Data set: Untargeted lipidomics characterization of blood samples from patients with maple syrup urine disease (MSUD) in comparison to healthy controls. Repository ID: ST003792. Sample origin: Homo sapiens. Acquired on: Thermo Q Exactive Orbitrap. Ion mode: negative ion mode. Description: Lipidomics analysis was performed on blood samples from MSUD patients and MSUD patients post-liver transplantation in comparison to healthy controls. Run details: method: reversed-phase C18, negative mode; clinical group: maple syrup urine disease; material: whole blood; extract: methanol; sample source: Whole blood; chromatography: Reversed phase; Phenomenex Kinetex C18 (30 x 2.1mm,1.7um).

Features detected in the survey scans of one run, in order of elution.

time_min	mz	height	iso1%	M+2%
0.80	149.0710	9.8e4	10	15
0.80	211.1084	8.9e4	-	-
0.80	151.0866	8.1e4	-	-
0.80	167.0817	7.1e4	-	-
0.80	155.0816	6.5e4	-	-
0.80	183.1131	5.9e4	-	-
0.80	212.1037	5.4e4	-	-
0.80	169.0973	4.7e4	-	-
0.80	153.0659	4.3e4	-	-
0.80	192.1136	4.2e4	-	-
0.80	204.1138	4.0e4	-	-
0.80	236.1404	4.0e4	-	-
0.80	182.0927	3.9e4	-	-
0.80	146.0713	3.7e4	-	-
0.80	145.0510	3.5e4	-	-
0.80	157.0972	3.5e4	-	-
0.80	248.1405	3.3e4	-	-
0.80	257.1507	3.3e4	-	-
0.80	202.0980	3.2e4	-	-
0.80	224.1403	3.2e4	-	-
0.80	191.0931	3.1e4	-	-
0.80	180.0770	2.8e4	-	-
0.80	238.1196	2.7e4	-	-
0.80	139.0501	2.6e4	-	-
0.80	137.0345	2.6e4	-	-
0.80	156.0656	2.5e4	-	-
0.80	196.1085	2.5e4	-	-
0.80	264.1356	2.2e4	-	-
0.80	228.1239	2.2e4	-	-
0.80	163.0615	2.1e4	-	-
0.80	185.0924	2.1e4	-	-
0.80	213.1241	2.1e4	-	-
0.80	175.0617	2.1e4	-	-
0.80	160.8917	1.9e4	-	-
0.80	247.1200	1.9e4	-	-
0.80	252.1355	1.8e4	-	-
0.80	161.0711	1.8e4	-	-
0.80	134.0711	1.8e4	-	-
0.80	154.0500	1.6e4	-	-
0.80	229.1190	1.6e4	-	-
0.80	165.0773	1.5e4	-	-
0.80	222.0883	1.4e4	-	-
0.80	161.0822	1.4e4	-	-
0.80	205.0978	1.3e4	-	-
0.80	184.1085	1.3e4	-	-
0.80	284.1618	1.3e4	-	-
0.80	156.0557	1.3e4	-	-
0.80	170.0926	1.3e4	-	-
0.80	240.1354	1.2e4	-	-
0.80	158.0714	1.2e4	-	-
0.80	172.0616	1.2e4	-	-
0.80	227.1399	1.2e4	-	-
0.80	207.1246	1.2e4	-	-
0.80	225.1606	1.1e4	-	-
0.80	206.1295	1.1e4	-	-
0.80	301.1666	1.1e4	-	-
0.80	136.0755	1.0e4	-	-
0.80	140.0454	9.7e3	-	-
0.80	265.1308	9.5e3	-	-
0.80	310.1776	9.5e3	-	-
0.80	218.1296	9.3e3	-	-
0.80	258.1358	8.9e3	-	-
0.80	233.1406	8.8e3	-	-
0.80	198.1243	8.7e3	-	-
0.80	198.0960	8.2e3	-	-
0.80	256.1303	7.4e3	-	-
0.80	390.3129	6.6e3	-	-
0.81	150.0662	1.5e5	10	-
0.81	125.0708	6.7e4	14	-
0.81	163.0867	5.2e4	-	-
0.81	205.1090	5.1e4	-	-
0.81	181.0975	5.1e4	-	-
0.81	139.0865	4.0e4	-	-
0.81	195.1133	3.4e4	-	-
0.81	141.0658	3.2e4	-	-
0.81	136.0504	3.1e4	-	-
0.81	127.0500	2.5e4	-	-
0.81	210.1245	2.5e4	-	-
0.81	166.0612	2.4e4	-	-
0.81	182.0815	2.2e4	-	-
0.81	170.1178	2.1e4	-	-
0.81	226.1198	1.9e4	-	-
0.81	188.0921	1.7e4	-	-
0.81	149.0458	1.6e4	-	-
0.81	237.1244	1.4e4	-	-
0.81	283.1665	1.3e4	-	-
0.81	296.1618	1.3e4	-	-
0.81	187.0616	1.3e4	-	-
0.81	232.1200	1.2e4	-	-
0.81	198.0775	1.1e4	-	-
0.81	148.0757	9.3e3	-	-
0.81	218.1044	9.2e3	-	-
0.81	144.0485	8.9e3	-	-
0.81	141.0546	8.0e3	-	-
0.81	208.0975	7.3e3	-	-
0.81	137.0232	6.5e3	-	-
0.82	175.0869	1.4e4	-	-
0.82	207.0883	1.4e4	-	-
0.82	238.1561	1.2e4	-	-
0.82	271.1667	1.1e4	-	-
0.82	322.1775	9.7e3	-	-
0.82	254.1511	9.4e3	-	-
0.82	160.0871	9.2e3	-	-
0.82	210.1132	8.8e3	-	-
0.82	152.0819	2.8e4	-	-
0.82	209.0928	2.2e4	-	-
0.82	193.1088	2.0e4	-	-
0.82	268.1174	1.8e4	-	-
0.82	613.1424	9.4e3	-	-
0.82	279.1465	9.2e3	-	-
0.82	191.1013	8.8e3	-	-
0.82	291.1467	8.6e3	-	-
0.82	360.9710	6.9e3	-	-
0.83	131.0603	1.6e4	-	-
0.83	146.0349	1.3e4	-	-
0.83	158.0352	9.9e3	-	-
0.83	143.0200	8.4e3	-	-
0.83	181.1088	7.9e3	-	-
0.83	194.0816	2.7e4	-	-
0.83	199.1083	1.7e4	-	-
0.83	611.2514	9.3e3	-	-
0.83	202.0723	8.2e3	-	-
0.83	241.1558	7.8e3	-	-
0.84	131.0353	3.0e4	-	-
0.84	243.1349	1.6e4	-	-
0.84	182.1179	1.2e4	-	-
0.84	255.1244	1.1e4	-	-
0.84	145.0760	9.5e3	-	-
0.84	174.0767	8.3e3	-	-
0.84	142.0399	8.2e3	-	-
0.84	286.1665	7.8e3	-	-
0.84	188.1286	7.5e3	-	-
0.85	368.9769	6.9e4	-	-
0.85	412.9669	4.7e4	-	-
0.85	188.0822	2.8e4	-	-
0.85	179.0929	2.1e4	-	-
0.85	309.2074	9.4e3	-	-
0.85	168.0851	7.7e3	-	-
0.86	214.1084	1.0e4	-	-
0.86	294.1463	8.3e3	-	-
0.86	251.1403	7.8e3	-	-
0.86	196.0974	7.4e3	-	-
0.86	230.1044	1.0e4	-	-
0.86	256.1204	8.9e3	-	-
0.87	156.1020	1.2e4	-	-
0.87	463.3070	1.0e4	-	-
0.87	369.0223	9.1e3	-	-
0.87	271.1195	7.7e3	-	-
0.87	223.1199	7.5e3	-	-
0.87	133.0758	6.5e3	-	-
0.88	282.1462	9.5e3	-	-
0.88	397.2236	9.3e3	-	-
0.88	204.9036	7.5e3	-	-
0.89	262.1563	1.7e4	-	-
0.89	277.1306	9.8e3	-	-
0.89	281.2407	9.7e3	-	-
0.89	214.0982	9.1e3	-	-
0.89	255.2468	8.6e3	-	-
0.89	285.9895	8.4e3	-	-
0.89	219.1137	7.8e3	-	-
0.89	278.1512	7.2e3	-	-
0.89	239.1040	6.3e3	-	-
0.89	135.8936	1.7e4	-	-
0.89	279.1970	1.5e4	-	-
0.89	231.0880	1.1e4	-	-
0.89	215.1035	1.0e4	-	-
0.89	260.9633	8.9e3	-	-
0.89	163.0755	7.5e3	-	-
0.90	173.0712	9.2e3	-	-
0.90	132.9222	8.7e3	-	-
0.91	131.0351	2.0e4	-	-
0.91	532.2680	9.0e3	-	-
0.91	279.1464	8.1e3	-	-
0.91	267.1354	7.4e3	-	-
0.92	222.0770	1.5e4	-	-
0.92	174.9917	1.0e4	-	-
0.93	255.0879	1.2e4	-	-
0.93	152.0343	7.9e3	-	-
0.93	137.0232	6.2e3	-	-
0.94	285.2074	7.0e3	-	-
0.94	159.0766	6.6e3	-	-
0.94	307.2647	6.6e3	-	-
0.95	223.1337	2.1e4	-	-
0.95	327.1355	1.6e4	-	-
0.95	201.0212	1.3e4	-	-
0.95	136.0755	6.5e3	-	-
0.95	166.0501	6.4e3	-	-
0.96	174.1127	8.7e3	-	-
0.96	255.2464	8.6e3	-	-
0.96	150.0744	6.7e3	-	-
0.97	226.1447	9.0e3	-	-
0.97	341.1093	7.0e3	-	-
0.97	327.1929	6.9e3	-	-
0.97	190.0616	6.6e3	-	-
0.97	369.0219	5.9e3	-	-
0.97	197.1541	9.2e3	-	-
0.97	379.2491	7.3e3	-	-
0.97	250.1450	6.9e3	-	-
0.97	296.2314	5.6e3	-	-
0.98	309.2074	1.1e4	-	-
0.98	267.1717	8.7e3	-	-
0.99	260.1406	7.5e3	-	-
0.99	174.0766	6.9e3	-	-
0.99	196.0973	6.7e3	-	-
0.99	141.0546	6.2e3	-	-
0.99	149.0346	6.0e3	-	-
0.99	207.1386	2.2e4	-	-
0.99	145.0507	1.5e4	-	-
1.00	224.0273	5.6e4	-	-
1.00	188.1286	6.3e3	-	-
1.01	187.0092	3.5e4	-	-
1.01	240.0584	3.4e4	-	-
1.01	286.1664	7.4e3	-	-
1.01	288.1820	7.4e3	-	-
1.02	259.0225	7.4e3	-	-
1.02	262.9553	7.0e3	-	-
1.02	219.0508	6.6e3	-	-
1.02	299.1502	7.2e3	-	-
1.02	237.1496	7.1e3	-	-
1.03	335.2233	5.8e4	27	-
1.03	245.1507	7.7e3	-	-
1.03	225.1358	5.7e3	-	-
1.03	235.1339	5.1e3	-	-
1.04	131.0352	1.2e4	-	-
1.04	267.1352	8.2e3	-	-
1.04	215.1034	8.0e3	-	-
1.04	285.0264	5.2e3	-	-
1.05	297.1245	9.0e3	-	-
1.06	214.1083	7.7e3	-	-
1.06	294.1462	5.8e3	-	-
1.07	181.0611	7.4e3	-	-
1.07	231.1431	8.0e3	-	-
1.07	144.0484	5.9e3	-	-
1.08	570.3411	8.2e3	-	-
1.08	198.0770	7.8e3	-	-
1.08	163.0755	6.6e3	-	-
1.08	249.1497	6.2e3	-	-
1.08	152.0900	6.2e3	-	-
1.09	218.0933	6.6e3	-	-
1.09	283.2282	5.4e3	-	-
1.10	166.0501	6.5e3	-	-
1.10	201.1491	5.8e3	-	-
1.11	255.1241	7.2e3	-	-
1.11	271.1667	7.1e3	-	-
1.11	391.2859	2.4e4	35	-
1.11	204.9400	7.9e3	-	-
1.11	221.9578	7.1e3	-	-
1.11	158.0894	5.3e3	-	-
1.12	195.1020	7.5e3	-	-
1.12	141.0546	6.6e3	-	-
1.13	288.1819	6.4e3	-	-
1.13	173.0712	6.4e3	-	-
1.13	219.0070	6.3e3	-	-
1.13	255.2470	1.0e4	-	-
1.13	246.9812	6.5e3	-	-
1.13	194.0816	6.3e3	-	-
1.14	208.9498	1.3e4	-	-
1.14	196.0973	5.9e3	-	-
1.15	337.2388	1.9e4	-	-
1.15	392.9771	1.7e4	-	-
1.15	137.0232	7.7e3	-	-
1.15	283.1917	6.6e3	-	-
1.15	169.0649	1.0e4	-	-
1.15	205.1229	8.8e3	-	-
1.15	158.8921	8.2e3	-	-
1.15	174.0552	6.5e3	-	-
1.16	476.9792	1.0e4	-	-
1.16	469.0296	8.3e3	-	-
1.16	134.8638	8.1e3	-	-
1.16	179.0706	7.4e3	-	-
1.16	197.0814	7.1e3	-	-
1.16	174.0011	6.8e3	-	-
1.17	201.0212	1.7e4	-	-
1.17	179.0930	8.7e3	-	-
1.17	190.9853	7.5e3	-	-
1.17	149.0458	6.4e3	-	-
1.17	245.1505	5.0e3	-	-
1.18	132.0290	6.5e3	-	-
1.18	224.0855	4.7e3	-	-
1.19	221.9577	6.8e3	-	-
1.19	273.0983	6.6e3	-	-
1.19	221.1545	6.2e3	-	-
1.20	449.2549	1.0e5	31	-
1.20	418.9739	1.7e4	-	-
1.20	279.1969	1.2e4	-	-
1.20	281.2125	6.6e3	-	-
1.20	462.9640	1.7e4	-	-
1.21	447.1343	9.7e3	-	-
1.21	255.1241	6.6e3	-	-
1.21	211.1701	6.2e3	-	-
1.21	197.0482	5.1e3	-	-
1.22	295.2280	1.8e5	19	-
1.22	236.9770	3.5e4	-	-
1.22	297.1247	2.3e4	-	-
1.22	453.3227	2.3e4	32	-
1.22	282.9578	6.2e3	-	-
1.22	144.0736	5.5e3	-	-
1.22	231.1430	5.4e3	-	-
1.22	289.1297	5.2e3	-	-
1.22	267.1141	1.0e5	21	-
1.22	174.9916	6.1e3	-	-
1.22	210.0880	5.2e3	-	-
1.23	346.1776	8.7e3	-	-
1.23	212.1117	7.9e3	-	-
1.24	301.1660	9.1e3	-	-
1.24	174.0664	7.0e3	-	-
1.24	285.1709	6.2e3	-	-
1.24	160.9729	5.8e3	-	-
1.24	329.2336	5.1e3	-	-
1.24	257.2124	4.9e3	-	-
1.24	343.0373	1.2e4	-	-
1.24	291.1967	7.5e3	-	-
1.24	286.1663	7.3e3	-	-
1.24	233.1035	5.8e3	-	-
1.25	239.0956	8.2e3	-	-
1.25	284.0301	5.9e3	-	-
1.25	158.0894	5.3e3	-	-
1.25	214.1082	5.2e3	-	-
1.26	197.1540	4.0e4	-	-
1.26	180.9226	1.5e4	-	-
1.26	267.1968	9.9e3	-	-
1.26	187.0608	6.7e3	-	-
1.26	165.0547	6.4e3	-	-
1.26	211.1700	7.9e3	-	-
1.26	144.0484	4.5e3	-	-
1.27	236.9712	1.7e5	-	-
1.27	583.2567	1.0e5	33	10
1.27	594.3422	2.2e4	47	-
1.27	143.9903	1.3e4	-	-
1.27	325.1198	1.2e4	-	-
1.27	201.1491	8.2e3	-	-
1.27	161.9127	7.8e3	-	-
1.27	164.0456	5.9e3	-	-
1.27	255.1603	5.7e3	-	-
1.27	282.2443	5.4e3	-	-
1.27	319.2283	4.7e3	-	-
1.28	401.3025	2.3e4	-	-
1.28	164.8945	6.1e3	-	-
1.28	313.1562	1.2e4	-	-
1.28	283.1376	5.7e3	-	-
1.28	197.0481	5.6e3	-	-
1.28	207.0505	5.5e3	-	-
1.29	350.2105	2.9e4	26	-
1.29	492.2737	2.0e4	-	-
1.29	179.0929	7.7e3	-	-
1.29	180.1134	5.6e3	-	-
1.29	289.1297	5.5e3	-	-
1.29	189.0067	5.3e3	-	-
1.30	317.2123	9.6e3	-	-
1.30	431.3166	8.7e3	-	-
1.30	498.9304	8.7e3	-	-
1.30	361.2386	8.2e3	-	-
1.30	367.3583	7.1e3	-	-
1.30	179.0705	6.5e3	-	-
1.30	234.1247	5.6e3	-	-
1.30	331.1765	5.4e3	-	-
1.30	224.1039	5.3e3	-	-
1.31	376.9877	1.2e4	-	-
1.31	429.1920	8.0e3	-	-
1.31	190.9853	5.3e3	-	-
1.32	341.1512	1.4e4	-	-
1.32	239.2015	6.8e3	-	-
1.32	159.0765	5.8e3	-	-
1.32	181.0086	5.1e3	-	-
1.33	507.2238	5.2e4	39	-
1.33	224.0856	5.8e3	-	-
1.34	177.1024	5.4e3	-	-
1.35	608.3018	2.7e4	42	-
1.35	532.2683	1.7e4	-	-
1.35	284.0301	6.0e3	-	-
1.35	489.2135	1.6e4	-	-
1.35	201.0173	8.2e3	-	-
1.35	469.0292	7.6e3	-	-
1.35	259.1552	5.2e3	-	-
1.35	144.0735	4.4e3	-	-
1.36	319.2280	3.0e4	26	-
1.36	255.1603	7.2e3	-	-
1.36	299.1867	6.5e3	-	-
1.36	593.1225	5.1e3	-	-
1.37	425.2547	8.9e3	-	-
1.37	301.1295	6.8e3	-	-
1.37	176.9801	6.1e3	-	-
1.37	233.1033	5.3e3	-	-
1.37	156.9436	5.2e3	-	-
1.37	127.0751	4.9e3	-	-
1.37	130.0860	1.6e5	-	-
1.37	339.2542	2.3e4	-	-
1.37	243.1965	1.1e4	-	-
1.37	178.0501	6.8e3	-	-
1.37	398.9820	6.6e3	-	-
1.38	228.1603	6.5e3	-	-
1.38	359.0149	5.9e3	-	-
1.38	144.1100	5.1e3	-	-
1.38	653.5363	4.8e3	-	-
1.39	255.1240	6.5e3	-	-
1.39	305.5706	6.2e3	-	-
1.40	534.9847	4.0e4	-	-
1.40	442.9938	1.3e4	-	-
1.40	392.9769	1.0e4	-	-
1.40	255.2467	1.0e4	-	-
